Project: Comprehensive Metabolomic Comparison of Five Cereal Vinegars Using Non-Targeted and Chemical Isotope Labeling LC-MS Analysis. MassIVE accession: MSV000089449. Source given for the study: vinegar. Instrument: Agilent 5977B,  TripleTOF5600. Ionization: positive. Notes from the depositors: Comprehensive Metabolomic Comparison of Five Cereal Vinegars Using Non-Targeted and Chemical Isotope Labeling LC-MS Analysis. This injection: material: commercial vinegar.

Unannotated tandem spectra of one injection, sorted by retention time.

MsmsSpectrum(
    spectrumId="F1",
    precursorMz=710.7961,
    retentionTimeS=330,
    data={
    146.060: 4,
    158.095: 23,
    159.099: 3,
    168.081: 3,
    188.072: 12,
    214.089: 20,
    215.093: 3,
    231.114: 75,
    232.112: 14,
    269.061: 27,
    270.051: 3,
    342.078: 50,
    343.076: 6,
    365.141: 4,
    470.135: 4,
    499.162: 100,
    500.169: 38,
    500.210: 3
}
)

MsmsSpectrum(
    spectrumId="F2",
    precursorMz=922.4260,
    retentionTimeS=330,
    data={
    168.080: 3,
    231.112: 100,
    232.119: 25,
    461.223: 23,
    462.215: 11,
    635.056: 5,
    692.236: 12
}
)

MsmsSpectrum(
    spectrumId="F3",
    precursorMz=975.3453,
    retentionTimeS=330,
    data={
    158.095: 10,
    229.095: 4,
    230.104: 6,
    231.108: 14,
    286.041: 3,
    313.046: 4,
    357.042: 4,
    358.047: 17,
    470.143: 6,
    471.128: 12,
    515.138: 77,
    516.150: 8,
    517.151: 4,
    744.230: 5,
    744.255: 7,
    745.167: 6,
    745.235: 100,
    745.347: 4
}
)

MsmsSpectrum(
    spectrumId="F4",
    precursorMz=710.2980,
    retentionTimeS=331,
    data={
    130.070: 5,
    143.077: 4,
    144.085: 3,
    158.098: 32,
    159.110: 3,
    168.081: 3,
    187.123: 4,
    188.070: 5,
    214.086: 22,
    223.053: 4,
    231.111: 76,
    269.062: 24,
    342.076: 37,
    426.162: 3,
    479.249: 3,
    480.259: 8,
    499.164: 100,
    500.149: 12
}
)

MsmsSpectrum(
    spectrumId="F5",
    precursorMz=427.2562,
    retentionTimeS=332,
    data={
    70.067: 29,
    130.067: 7,
    158.096: 17,
    199.102: 9,
    229.153: 100,
    231.104: 40,
    314.117: 3,
    338.171: 6
}
)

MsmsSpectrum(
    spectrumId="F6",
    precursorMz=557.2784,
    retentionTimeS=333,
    data={
    154.062: 5,
    155.072: 5,
    157.086: 5,
    158.098: 39,
    159.094: 8,
    159.104: 11,
    169.082: 6,
    170.096: 7,
    171.062: 4,
    188.071: 21,
    189.060: 9,
    189.085: 5,
    214.085: 26,
    215.090: 18,
    231.112: 100,
    232.115: 42,
    244.131: 20,
    557.284: 34
}
)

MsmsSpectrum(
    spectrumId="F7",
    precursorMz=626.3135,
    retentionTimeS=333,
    data={
    86.099: 40,
    157.130: 53,
    158.093: 45,
    199.059: 37,
    209.095: 38,
    216.096: 55,
    217.075: 51,
    231.105: 55,
    234.099: 28,
    234.116: 35,
    313.178: 35,
    365.211: 100,
    365.235: 28,
    393.201: 68,
    393.221: 29,
    521.266: 97,
    521.294: 37,
    608.325: 24
}
)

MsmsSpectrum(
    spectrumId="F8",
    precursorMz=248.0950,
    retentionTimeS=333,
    data={
    56.051: 12,
    61.015: 6,
    71.053: 29,
    86.094: 3,
    99.045: 100,
    104.051: 23,
    104.060: 10,
    124.081: 4,
    130.070: 7,
    132.078: 7,
    133.031: 29,
    136.075: 9,
    150.061: 28,
    160.072: 4,
    174.091: 8,
    182.073: 3,
    200.089: 4,
    202.083: 7
}
)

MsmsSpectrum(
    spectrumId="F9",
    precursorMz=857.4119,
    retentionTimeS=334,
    data={
    86.097: 3,
    157.130: 21,
    158.104: 38,
    231.106: 33,
    231.123: 21,
    232.118: 8,
    234.124: 65,
    242.153: 11,
    365.221: 58,
    366.207: 6,
    393.225: 20,
    521.260: 15,
    522.269: 31,
    609.294: 100,
    626.318: 25,
    626.339: 17,
    627.300: 76,
    627.331: 85
}
)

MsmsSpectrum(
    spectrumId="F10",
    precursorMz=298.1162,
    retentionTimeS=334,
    data={
    70.065: 9,
    70.959: 19,
    74.058: 13,
    128.046: 32,
    132.044: 30,
    156.041: 19,
    178.070: 15,
    180.089: 65,
    181.094: 15,
    208.032: 62,
    236.076: 11,
    249.989: 100,
    252.123: 24,
    254.080: 27,
    254.125: 18,
    266.022: 37,
    266.037: 49,
    282.052: 75
}
)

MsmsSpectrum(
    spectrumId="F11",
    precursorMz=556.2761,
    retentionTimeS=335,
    data={
    116.069: 4,
    130.068: 6,
    143.073: 4,
    144.077: 3,
    146.060: 3,
    156.074: 2,
    158.095: 45,
    168.080: 9,
    185.102: 3,
    188.069: 14,
    196.073: 3,
    214.087: 34,
    231.113: 100,
    263.171: 2,
    326.165: 5,
    556.275: 4
}
)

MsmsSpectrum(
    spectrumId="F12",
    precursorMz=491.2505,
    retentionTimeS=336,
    data={
    70.069: 3,
    130.070: 8,
    143.069: 8,
    146.060: 10,
    154.069: 8,
    158.096: 54,
    168.080: 11,
    185.107: 5,
    188.072: 21,
    188.096: 2,
    214.084: 28,
    215.137: 2,
    231.112: 100,
    244.135: 2,
    264.182: 2
}
)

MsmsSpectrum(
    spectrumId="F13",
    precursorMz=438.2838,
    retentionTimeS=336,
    data={
    69.070: 4,
    86.096: 29,
    110.070: 3,
    160.132: 100,
    166.060: 9,
    250.014: 3,
    279.089: 21,
    279.103: 4,
    323.127: 7,
    420.182: 6
}
)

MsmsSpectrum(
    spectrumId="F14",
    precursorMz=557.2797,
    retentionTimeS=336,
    data={
    130.072: 7,
    143.069: 10,
    146.053: 3,
    146.064: 4,
    147.080: 3,
    158.097: 54,
    159.101: 14,
    168.079: 8,
    174.096: 4,
    188.072: 18,
    189.074: 18,
    214.084: 45,
    215.091: 31,
    231.110: 100,
    232.116: 60,
    245.123: 5,
    271.171: 5,
    557.274: 4
}
)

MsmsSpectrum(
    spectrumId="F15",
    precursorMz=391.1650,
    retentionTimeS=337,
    data={
    116.067: 9,
    121.027: 5,
    136.076: 17,
    137.077: 7,
    140.045: 4,
    149.022: 100,
    158.060: 4,
    158.106: 13,
    196.054: 5,
    225.091: 4,
    231.116: 6,
    248.105: 15,
    269.073: 12,
    269.089: 5,
    299.105: 4,
    327.089: 4,
    345.146: 7,
    391.167: 5
}
)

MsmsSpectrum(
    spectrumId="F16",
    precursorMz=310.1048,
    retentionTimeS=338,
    data={
    70.069: 7,
    84.962: 8,
    181.096: 8,
    204.081: 5,
    205.077: 4,
    206.099: 7,
    211.108: 4,
    216.079: 5,
    217.090: 23,
    223.069: 16,
    233.088: 30,
    234.089: 100,
    235.093: 15,
    246.097: 6,
    269.081: 20,
    274.087: 4,
    292.092: 6,
    310.104: 26
}
)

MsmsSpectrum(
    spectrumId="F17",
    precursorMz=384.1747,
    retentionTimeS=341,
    data={
    56.053: 10,
    70.066: 100,
    84.046: 29,
    86.099: 12,
    128.080: 35,
    130.087: 25,
    161.050: 17,
    176.086: 30,
    176.096: 6,
    178.072: 98,
    181.022: 6,
    181.094: 75,
    181.108: 12,
    207.055: 6,
    209.087: 32,
    209.102: 13,
    252.099: 21,
    252.115: 42
}
)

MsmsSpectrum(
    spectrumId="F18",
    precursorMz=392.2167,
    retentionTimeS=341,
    data={
    69.073: 3,
    70.067: 59,
    86.096: 10,
    120.075: 3,
    136.074: 13,
    147.045: 3,
    149.023: 22,
    150.031: 8,
    167.038: 4,
    182.082: 6,
    183.146: 100,
    211.145: 36,
    249.170: 3,
    256.104: 3,
    295.169: 17,
    348.112: 4,
    374.200: 5,
    392.216: 39
}
)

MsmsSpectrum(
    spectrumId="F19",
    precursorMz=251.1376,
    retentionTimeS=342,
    data={
    53.043: 4,
    59.053: 12,
    68.052: 13,
    69.035: 22,
    70.063: 39,
    77.040: 9,
    78.037: 9,
    83.054: 14,
    84.079: 22,
    85.025: 5,
    87.044: 20,
    108.083: 8,
    126.092: 100,
    127.038: 6,
    136.075: 61,
    149.072: 13,
    154.081: 13
}
)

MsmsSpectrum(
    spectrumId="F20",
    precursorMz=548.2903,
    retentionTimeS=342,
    data={
    72.083: 37,
    126.055: 30,
    168.060: 11,
    169.096: 17,
    204.084: 59,
    212.094: 21,
    214.119: 50,
    246.130: 42,
    253.111: 5,
    254.184: 18,
    282.181: 29,
    282.192: 7,
    300.209: 10,
    306.088: 5,
    328.181: 59,
    345.211: 100,
    364.118: 22,
    417.202: 6
}
)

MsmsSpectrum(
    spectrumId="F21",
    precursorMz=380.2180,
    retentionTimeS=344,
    data={
    55.056: 2,
    72.083: 13,
    86.099: 5,
    91.057: 6,
    107.049: 4,
    119.048: 12,
    136.074: 100,
    235.142: 50,
    238.106: 19,
    243.023: 7,
    263.124: 3,
    263.145: 12,
    263.188: 3,
    281.152: 17,
    309.139: 13,
    309.152: 10,
    362.123: 4,
    380.214: 9
}
)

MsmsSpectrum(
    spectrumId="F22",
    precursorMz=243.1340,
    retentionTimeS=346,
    data={
    56.052: 14,
    69.072: 14,
    84.046: 100,
    86.098: 58,
    129.065: 16,
    132.102: 18,
    169.131: 5,
    197.127: 27,
    243.132: 2
}
)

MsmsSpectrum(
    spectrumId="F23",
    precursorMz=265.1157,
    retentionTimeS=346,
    data={
    70.068: 15,
    89.035: 14,
    116.061: 11,
    117.076: 16,
    120.081: 25,
    121.999: 22,
    122.027: 29,
    128.065: 11,
    145.024: 12,
    145.035: 8,
    152.036: 80,
    167.067: 60,
    186.073: 5,
    190.063: 23,
    201.105: 28,
    205.087: 14,
    207.027: 24,
    265.113: 100
}
)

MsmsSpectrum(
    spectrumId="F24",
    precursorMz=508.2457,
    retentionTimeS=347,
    data={
    86.094: 2,
    152.030: 6,
    265.115: 100,
    266.121: 77,
    411.211: 2,
    472.190: 4,
    472.227: 4
}
)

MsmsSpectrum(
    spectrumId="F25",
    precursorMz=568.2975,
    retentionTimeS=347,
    data={
    70.067: 13,
    72.084: 2,
    84.046: 6,
    86.095: 8,
    116.070: 89,
    183.111: 41,
    211.110: 8,
    215.141: 4,
    240.104: 5,
    247.105: 4,
    326.097: 7,
    326.126: 8,
    326.138: 3,
    326.173: 100,
    348.154: 34
}
)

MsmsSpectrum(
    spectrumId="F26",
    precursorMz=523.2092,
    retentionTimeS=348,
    data={
    121.991: 3,
    170.046: 3,
    235.078: 2,
    237.016: 2,
    245.065: 3,
    253.085: 14,
    253.098: 2,
    263.067: 34,
    281.078: 13,
    281.095: 8,
    346.089: 8,
    357.145: 4,
    394.162: 7,
    431.120: 3,
    459.217: 5,
    487.185: 100,
    505.198: 49,
    523.207: 38
}
)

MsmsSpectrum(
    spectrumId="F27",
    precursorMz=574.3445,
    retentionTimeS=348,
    data={
    72.085: 5,
    74.062: 4,
    129.109: 6,
    173.127: 100,
    201.123: 90,
    206.093: 3,
    231.167: 5,
    257.940: 5,
    297.058: 3,
    314.110: 4,
    314.208: 11,
    315.025: 3,
    332.069: 6,
    332.116: 7,
    332.212: 100,
    334.087: 4,
    445.189: 14,
    445.218: 6
}
)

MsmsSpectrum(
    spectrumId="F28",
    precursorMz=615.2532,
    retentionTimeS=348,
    data={
    197.127: 17,
    243.129: 9,
    244.120: 13,
    253.084: 25,
    263.065: 15,
    281.080: 46,
    295.059: 21,
    346.120: 9,
    355.118: 84,
    373.125: 76,
    410.112: 15,
    487.155: 16,
    487.185: 64,
    487.202: 27,
    505.195: 100,
    523.181: 30,
    523.213: 99,
    597.249: 30
}
)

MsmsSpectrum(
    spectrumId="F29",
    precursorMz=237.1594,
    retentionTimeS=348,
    data={
    54.037: 2,
    81.041: 2,
    95.059: 25,
    107.057: 2,
    110.097: 3,
    121.074: 2,
    135.090: 6,
    136.096: 2,
    137.106: 70,
    148.100: 2,
    149.104: 4,
    175.120: 2,
    176.095: 2,
    177.099: 2,
    177.132: 3,
    191.150: 8,
    195.108: 2,
    237.159: 100
}
)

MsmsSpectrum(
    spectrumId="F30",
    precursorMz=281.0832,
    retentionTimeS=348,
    data={
    56.968: 15,
    81.958: 16,
    84.054: 13,
    121.996: 35,
    133.004: 16,
    140.033: 17,
    149.021: 13,
    151.031: 13,
    153.024: 13,
    161.061: 31,
    170.048: 27,
    181.099: 14,
    205.989: 25,
    248.998: 22,
    253.089: 100,
    263.078: 68,
    265.021: 23,
    281.085: 59
}
)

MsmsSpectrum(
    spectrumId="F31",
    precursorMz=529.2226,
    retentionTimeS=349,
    data={
    70.066: 5,
    139.068: 7,
    197.130: 8,
    207.114: 24,
    213.027: 6,
    215.136: 12,
    265.110: 9,
    269.083: 23,
    269.094: 17,
    287.095: 100,
    350.129: 16,
    473.178: 21,
    473.202: 11,
    491.200: 42,
    493.188: 6,
    511.200: 21,
    511.232: 16,
    529.221: 6
}
)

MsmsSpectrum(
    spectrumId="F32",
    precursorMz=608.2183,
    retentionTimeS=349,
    data={
    115.041: 3,
    145.025: 14,
    149.065: 4,
    155.076: 4,
    177.053: 100,
    183.077: 4,
    200.129: 4,
    243.148: 4,
    266.102: 5,
    309.095: 74,
    348.145: 11,
    364.145: 3,
    366.104: 4,
    366.159: 7,
    366.180: 8,
    441.130: 24,
    550.232: 9,
    590.288: 6
}
)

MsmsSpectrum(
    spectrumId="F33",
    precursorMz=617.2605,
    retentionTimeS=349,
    data={
    70.067: 14,
    136.074: 22,
    137.075: 9,
    227.105: 13,
    228.106: 11,
    245.114: 100,
    246.117: 49,
    373.163: 31,
    375.089: 8,
    375.156: 21,
    408.170: 29,
    408.192: 12,
    409.172: 65,
    409.197: 19,
    525.209: 40,
    581.110: 11,
    599.165: 14,
    599.257: 11
}
)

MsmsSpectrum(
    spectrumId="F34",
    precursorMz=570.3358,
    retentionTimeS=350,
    data={
    70.065: 5,
    86.098: 2,
    136.078: 4,
    183.144: 3,
    197.133: 7,
    211.141: 4,
    215.140: 83,
    231.095: 4,
    243.117: 6,
    301.115: 8,
    327.168: 13,
    328.114: 18,
    328.195: 20,
    328.227: 100,
    354.121: 9
}
)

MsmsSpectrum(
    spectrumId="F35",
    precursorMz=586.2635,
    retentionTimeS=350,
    data={
    116.070: 15,
    273.049: 67,
    285.141: 23,
    298.118: 23,
    316.119: 24,
    342.177: 100,
    344.116: 25,
    344.139: 75,
    359.101: 26,
    396.091: 54,
    412.165: 55,
    586.269: 65
}
)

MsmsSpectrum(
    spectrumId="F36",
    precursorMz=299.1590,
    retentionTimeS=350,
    data={
    70.067: 68,
    84.047: 37,
    131.005: 13,
    164.973: 11,
    181.095: 31,
    182.092: 12,
    190.999: 28,
    192.984: 12,
    209.093: 100,
    248.994: 14,
    250.982: 21,
    253.089: 14,
    263.061: 14,
    267.019: 45,
    281.077: 34,
    281.152: 58,
    283.044: 24,
    283.065: 19
}
)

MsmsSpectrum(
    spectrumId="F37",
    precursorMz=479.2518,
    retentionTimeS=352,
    data={
    70.068: 24,
    86.098: 15,
    120.078: 6,
    128.106: 8,
    149.029: 12,
    166.055: 63,
    173.130: 67,
    180.093: 6,
    197.131: 7,
    201.117: 23,
    201.134: 8,
    207.114: 29,
    215.137: 15,
    245.115: 100,
    263.140: 8,
    269.183: 6,
    279.136: 74,
    479.254: 45
}
)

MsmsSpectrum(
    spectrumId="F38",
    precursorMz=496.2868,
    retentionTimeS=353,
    data={
    70.067: 16,
    173.120: 4,
    175.115: 4,
    188.113: 2,
    255.147: 7,
    267.103: 3,
    326.118: 8,
    381.197: 3,
    412.158: 9,
    478.174: 3,
    496.290: 100
}
)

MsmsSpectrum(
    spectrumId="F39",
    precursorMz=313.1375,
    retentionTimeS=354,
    data={
    57.074: 11,
    72.938: 39,
    83.059: 41,
    86.099: 56,
    105.068: 46,
    118.062: 33,
    131.003: 35,
    139.064: 71,
    175.027: 100,
    182.127: 82,
    183.090: 41,
    185.116: 41,
    198.112: 64,
    200.037: 43,
    200.053: 64,
    200.066: 64,
    221.081: 67,
    267.055: 49
}
)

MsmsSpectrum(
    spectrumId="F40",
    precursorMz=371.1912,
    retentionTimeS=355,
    data={
    73.048: 29,
    86.097: 5,
    111.043: 4,
    133.015: 7,
    147.075: 8,
    149.047: 6,
    183.112: 6,
    191.003: 4,
    207.036: 4,
    222.936: 10,
    248.987: 12,
    248.999: 5,
    250.970: 47,
    265.018: 19,
    266.999: 100,
    280.148: 6,
    281.053: 26,
    355.070: 33
}
)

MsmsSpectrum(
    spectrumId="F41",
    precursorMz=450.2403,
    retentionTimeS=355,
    data={
    70.067: 22,
    72.086: 16,
    178.084: 55,
    207.116: 100,
    219.072: 16,
    237.112: 13,
    237.125: 21,
    245.122: 26,
    254.107: 22,
    255.126: 22,
    275.132: 23,
    307.171: 34,
    353.172: 39,
    353.186: 31,
    366.191: 21,
    366.208: 16,
    432.177: 11,
    450.241: 63
}
)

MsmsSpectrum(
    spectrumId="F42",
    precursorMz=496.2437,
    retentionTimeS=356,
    data={
    70.067: 81,
    86.098: 26,
    140.077: 11,
    170.072: 16,
    173.124: 16,
    211.078: 9,
    255.154: 100,
    346.105: 12,
    450.178: 53,
    460.197: 13,
    478.166: 55,
    496.237: 28,
    496.247: 42
}
)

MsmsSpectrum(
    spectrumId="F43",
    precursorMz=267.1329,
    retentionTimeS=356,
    data={
    98.976: 9,
    110.068: 7,
    121.044: 8,
    123.056: 41,
    130.998: 19,
    137.067: 24,
    148.115: 9,
    149.074: 6,
    165.131: 18,
    165.144: 6,
    176.999: 6,
    178.127: 6,
    193.130: 62,
    195.150: 20,
    221.124: 100,
    221.143: 14,
    249.134: 17,
    267.137: 68
}
)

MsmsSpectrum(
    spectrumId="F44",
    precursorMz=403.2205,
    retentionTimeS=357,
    data={
    55.060: 10,
    72.084: 37,
    86.097: 35,
    130.053: 11,
    145.066: 8,
    153.051: 16,
    185.090: 43,
    187.104: 5,
    207.069: 14,
    244.132: 100
}
)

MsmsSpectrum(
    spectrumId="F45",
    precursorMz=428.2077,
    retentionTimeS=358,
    data={
    72.082: 24,
    116.071: 7,
    126.095: 6,
    141.101: 5,
    154.085: 16,
    169.097: 15,
    186.125: 19,
    197.092: 18,
    200.099: 5,
    214.121: 100,
    215.136: 5,
    215.146: 9,
    253.156: 23,
    268.168: 13,
    281.141: 5,
    285.195: 5,
    313.183: 36,
    338.098: 7
}
)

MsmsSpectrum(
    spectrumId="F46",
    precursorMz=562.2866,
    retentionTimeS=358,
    data={
    86.098: 39,
    116.073: 8,
    120.082: 36,
    132.102: 69,
    136.082: 8,
    144.104: 17,
    227.110: 5,
    245.108: 17,
    254.148: 29,
    254.167: 6,
    263.130: 59,
    263.142: 100,
    282.143: 49,
    300.050: 25,
    300.165: 91,
    376.198: 28,
    412.136: 15,
    562.280: 69
}
)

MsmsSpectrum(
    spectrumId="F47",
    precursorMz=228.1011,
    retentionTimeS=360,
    data={
    53.042: 31,
    59.056: 3,
    72.937: 16,
    81.035: 100,
    127.053: 9,
    128.056: 10,
    155.074: 3,
    210.071: 32
}
)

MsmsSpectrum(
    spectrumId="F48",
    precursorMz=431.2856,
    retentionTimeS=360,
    data={
    56.056: 6,
    84.049: 17,
    84.079: 25,
    84.086: 10,
    86.098: 47,
    98.100: 5,
    132.084: 9,
    136.073: 9,
    141.101: 41,
    142.083: 70,
    178.088: 7,
    187.104: 73,
    187.117: 9,
    188.081: 7,
    245.189: 17,
    272.205: 18,
    282.173: 36,
    431.283: 100
}
)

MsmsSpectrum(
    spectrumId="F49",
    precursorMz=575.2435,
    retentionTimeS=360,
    data={
    84.048: 20,
    101.072: 27,
    146.059: 78,
    158.062: 33,
    183.116: 48,
    183.131: 23,
    193.100: 29,
    202.052: 39,
    219.075: 56,
    237.085: 100,
    244.092: 51,
    285.143: 31,
    329.127: 24,
    330.104: 38,
    339.164: 74,
    347.137: 39,
    557.225: 31,
    575.239: 87
}
)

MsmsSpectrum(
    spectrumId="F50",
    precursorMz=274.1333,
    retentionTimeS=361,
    data={
    55.058: 2,
    84.050: 5,
    99.043: 13,
    108.043: 3,
    129.075: 7,
    143.122: 11,
    152.036: 11,
    162.085: 15,
    182.075: 18,
    201.047: 100,
    274.137: 63
}
)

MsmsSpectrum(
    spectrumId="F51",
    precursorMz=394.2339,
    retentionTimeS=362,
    data={
    55.056: 3,
    69.071: 7,
    72.083: 37,
    86.098: 89,
    136.073: 16,
    157.170: 4,
    165.056: 9,
    182.081: 14,
    185.164: 100,
    213.161: 44,
    235.095: 3,
    263.090: 3,
    280.086: 6,
    281.093: 9,
    281.148: 22,
    317.067: 5,
    376.144: 3,
    394.237: 4
}
)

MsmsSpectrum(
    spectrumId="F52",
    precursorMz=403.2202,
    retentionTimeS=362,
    data={
    72.084: 48,
    82.034: 13,
    86.094: 25,
    128.031: 16,
    130.085: 26,
    132.110: 12,
    145.060: 39,
    173.052: 37,
    185.085: 36,
    185.097: 15,
    187.075: 15,
    227.115: 48,
    237.084: 5,
    241.106: 11,
    244.131: 100,
    272.126: 38,
    284.149: 24,
    385.165: 14
}
)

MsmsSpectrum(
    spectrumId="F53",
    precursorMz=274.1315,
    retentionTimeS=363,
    data={
    57.076: 7,
    69.072: 11,
    72.943: 8,
    77.040: 11,
    85.064: 27,
    86.098: 7,
    95.002: 9,
    113.051: 14,
    143.122: 12,
    155.052: 8,
    168.057: 8,
    171.036: 17,
    173.049: 25,
    182.086: 9,
    201.034: 18,
    201.046: 100,
    230.126: 15,
    274.135: 83
}
)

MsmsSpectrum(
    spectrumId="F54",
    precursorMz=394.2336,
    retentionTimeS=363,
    data={
    55.057: 3,
    69.072: 6,
    72.082: 26,
    86.098: 70,
    123.043: 2,
    136.077: 9,
    157.170: 4,
    165.055: 11,
    182.081: 19,
    185.164: 100,
    213.157: 42,
    247.125: 2,
    263.075: 2,
    280.091: 7,
    281.092: 11,
    281.146: 18,
    317.068: 2
}
)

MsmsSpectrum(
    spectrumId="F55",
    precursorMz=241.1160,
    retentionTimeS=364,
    data={
    84.043: 17,
    129.074: 7,
    138.089: 58,
    151.039: 68,
    169.085: 16,
    182.085: 100,
    189.033: 17,
    195.087: 26,
    195.118: 9,
    196.108: 61,
    197.113: 82,
    223.126: 37,
    225.113: 93
}
)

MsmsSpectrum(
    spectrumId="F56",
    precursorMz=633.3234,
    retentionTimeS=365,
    data={
    84.042: 4,
    86.098: 2,
    116.069: 10,
    120.082: 6,
    129.061: 3,
    129.070: 3,
    132.108: 7,
    195.082: 4,
    195.133: 2,
    212.093: 2,
    212.112: 8,
    223.073: 3,
    226.119: 2,
    240.096: 26,
    263.140: 100,
    353.186: 2,
    354.166: 20,
    371.189: 26
}
)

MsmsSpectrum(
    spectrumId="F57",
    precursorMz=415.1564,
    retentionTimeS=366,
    data={
    70.068: 5,
    72.077: 7,
    86.101: 1,
    110.063: 3,
    112.078: 3,
    145.031: 5,
    176.066: 19,
    208.102: 6,
    211.036: 10,
    211.052: 7,
    234.099: 6,
    256.056: 7,
    256.073: 25,
    284.063: 9,
    351.149: 3,
    369.058: 10,
    415.151: 100
}
)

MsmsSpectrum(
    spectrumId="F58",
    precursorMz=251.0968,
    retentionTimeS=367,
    data={
    55.064: 32,
    59.054: 15,
    67.980: 12,
    69.036: 20,
    69.040: 12,
    80.972: 13,
    84.045: 100,
    98.985: 38,
    109.995: 15,
    121.991: 37,
    139.016: 11,
    151.022: 23,
    153.022: 18,
    170.039: 43,
    177.069: 19,
    193.029: 13,
    205.025: 34,
    214.026: 28
}
)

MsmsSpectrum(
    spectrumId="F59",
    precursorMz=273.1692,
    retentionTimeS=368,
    data={
    55.936: 14,
    67.055: 9,
    82.036: 7,
    91.057: 18,
    105.069: 8,
    108.017: 8,
    117.066: 16,
    155.983: 5,
    173.131: 14,
    181.048: 91,
    182.075: 10,
    182.088: 37,
    183.096: 30,
    195.095: 100,
    199.116: 10,
    209.105: 21,
    219.138: 5,
    237.098: 23
}
)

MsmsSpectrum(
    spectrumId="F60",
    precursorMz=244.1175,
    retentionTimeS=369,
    data={
    56.967: 12,
    70.068: 44,
    77.040: 16,
    79.056: 34,
    81.037: 7,
    91.057: 17,
    96.041: 10,
    98.062: 54,
    103.055: 47,
    126.054: 100,
    128.062: 18,
    134.895: 14,
    154.055: 20,
    169.903: 21,
    172.061: 67,
    191.100: 6,
    198.062: 11,
    226.123: 6
}
)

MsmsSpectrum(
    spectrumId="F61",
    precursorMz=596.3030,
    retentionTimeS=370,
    data={
    70.067: 9,
    226.114: 15,
    241.080: 14,
    275.130: 6,
    322.173: 10,
    354.169: 14,
    355.138: 10,
    372.185: 100,
    407.060: 11,
    578.246: 13
}
)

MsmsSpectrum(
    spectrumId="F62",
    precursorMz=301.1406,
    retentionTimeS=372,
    data={
    82.071: 3,
    86.102: 13,
    98.977: 7,
    189.996: 10,
    238.099: 11,
    301.144: 100
}
)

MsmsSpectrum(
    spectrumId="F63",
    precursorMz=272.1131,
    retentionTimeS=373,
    data={
    56.055: 11,
    69.034: 4,
    84.079: 11,
    97.027: 9,
    100.076: 14,
    110.059: 15,
    114.057: 20,
    126.091: 69,
    130.050: 11,
    154.085: 100,
    156.078: 18,
    166.048: 6,
    170.116: 62,
    171.025: 46,
    180.091: 13,
    185.079: 19,
    227.087: 7
}
)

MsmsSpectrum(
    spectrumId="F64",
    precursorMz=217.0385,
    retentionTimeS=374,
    data={
    55.057: 23,
    55.936: 5,
    55.960: 15,
    56.967: 69,
    69.041: 17,
    69.074: 34,
    72.942: 35,
    77.037: 9,
    84.962: 100,
    105.069: 14,
    111.044: 7,
    125.023: 8,
    127.084: 15,
    153.020: 50,
    155.070: 42,
    170.092: 18,
    171.029: 27,
    199.108: 38
}
)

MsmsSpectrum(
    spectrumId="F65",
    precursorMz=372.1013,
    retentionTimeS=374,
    data={
    70.065: 10,
    73.048: 22,
    178.086: 8,
    178.962: 13,
    179.974: 6,
    206.009: 7,
    206.993: 15,
    223.947: 11,
    241.104: 7,
    249.990: 28,
    250.956: 14,
    251.967: 31,
    267.002: 51,
    267.998: 100,
    282.053: 28,
    326.141: 13,
    356.068: 41,
    372.100: 9
}
)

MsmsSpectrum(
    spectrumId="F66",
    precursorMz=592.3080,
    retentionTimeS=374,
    data={
    84.048: 6,
    101.068: 3,
    110.070: 6,
    156.074: 19,
    156.083: 4,
    184.126: 4,
    184.137: 9,
    205.114: 4,
    235.119: 40,
    253.122: 7,
    253.137: 23,
    267.052: 5,
    279.131: 9,
    364.149: 14,
    460.162: 9,
    489.186: 7,
    574.278: 7,
    592.313: 100
}
)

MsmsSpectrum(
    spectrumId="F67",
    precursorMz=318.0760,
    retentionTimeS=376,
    data={
    55.938: 39,
    70.960: 10,
    72.088: 10,
    72.939: 35,
    74.952: 20,
    86.099: 33,
    87.926: 18,
    89.939: 11,
    91.051: 22,
    110.952: 12,
    114.949: 13,
    142.975: 19,
    142.988: 9,
    158.001: 100,
    176.012: 28,
    204.004: 31,
    226.062: 64,
    244.078: 24
}
)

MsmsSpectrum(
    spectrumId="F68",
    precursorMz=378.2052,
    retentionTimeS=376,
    data={
    74.062: 31,
    82.031: 11,
    110.099: 19,
    129.098: 14,
    138.091: 14,
    148.038: 26,
    151.078: 11,
    155.118: 65,
    158.004: 23,
    195.107: 17,
    219.113: 100,
    232.105: 9,
    245.094: 10,
    247.099: 10,
    262.090: 25,
    314.114: 22,
    314.213: 74,
    334.184: 11
}
)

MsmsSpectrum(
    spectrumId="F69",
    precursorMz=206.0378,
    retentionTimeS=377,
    data={
    68.983: 7,
    77.045: 14,
    79.058: 4,
    81.034: 4,
    90.034: 17,
    92.054: 23,
    107.003: 7,
    109.014: 9,
    134.006: 83,
    161.014: 59,
    161.027: 11,
    170.997: 12,
    188.024: 61,
    206.037: 100
}
)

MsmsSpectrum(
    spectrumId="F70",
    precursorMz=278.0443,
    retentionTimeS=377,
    data={
    55.936: 14,
    71.932: 10,
    72.938: 38,
    86.952: 21,
    87.959: 14,
    90.949: 12,
    102.948: 12,
    115.956: 100,
    116.960: 20,
    141.001: 11,
    145.965: 48,
    159.012: 19,
    163.973: 20,
    184.011: 12,
    185.997: 17,
    202.023: 20,
    218.148: 9,
    232.093: 49
}
)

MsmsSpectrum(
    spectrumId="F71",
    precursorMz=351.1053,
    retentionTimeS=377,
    data={
    56.052: 3,
    60.048: 4,
    70.067: 5,
    110.071: 1,
    125.037: 5,
    157.103: 2,
    185.044: 9,
    189.049: 14,
    195.082: 4,
    203.054: 4,
    242.115: 2,
    264.141: 21,
    270.128: 14,
    305.092: 10,
    316.132: 8,
    351.108: 100
}
)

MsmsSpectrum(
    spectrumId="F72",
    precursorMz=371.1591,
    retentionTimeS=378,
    data={
    73.049: 23,
    115.056: 12,
    133.015: 6,
    133.060: 5,
    143.050: 14,
    160.077: 7,
    161.058: 49,
    163.063: 6,
    176.070: 16,
    178.085: 100,
    178.994: 6,
    201.124: 7,
    248.989: 16,
    250.967: 51,
    265.023: 18,
    266.997: 91,
    281.055: 16,
    355.071: 35
}
)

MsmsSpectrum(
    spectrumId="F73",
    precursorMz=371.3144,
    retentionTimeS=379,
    data={
    73.049: 39,
    115.055: 13,
    143.050: 28,
    144.105: 9,
    161.059: 63,
    176.070: 16,
    178.086: 100,
    201.124: 16,
    205.017: 9,
    206.998: 7,
    222.938: 13,
    248.986: 26,
    250.969: 53,
    265.022: 14,
    266.998: 88,
    268.980: 12,
    281.055: 18,
    355.068: 36
}
)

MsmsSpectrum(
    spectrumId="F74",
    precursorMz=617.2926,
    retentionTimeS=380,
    data={
    70.064: 4,
    130.049: 1,
    147.078: 4,
    158.096: 3,
    181.099: 2,
    208.112: 5,
    209.085: 6,
    217.134: 6,
    226.112: 5,
    227.097: 7,
    244.128: 20,
    245.112: 15,
    355.147: 5,
    355.171: 5,
    373.197: 11,
    374.166: 10,
    599.237: 3,
    617.293: 100
}
)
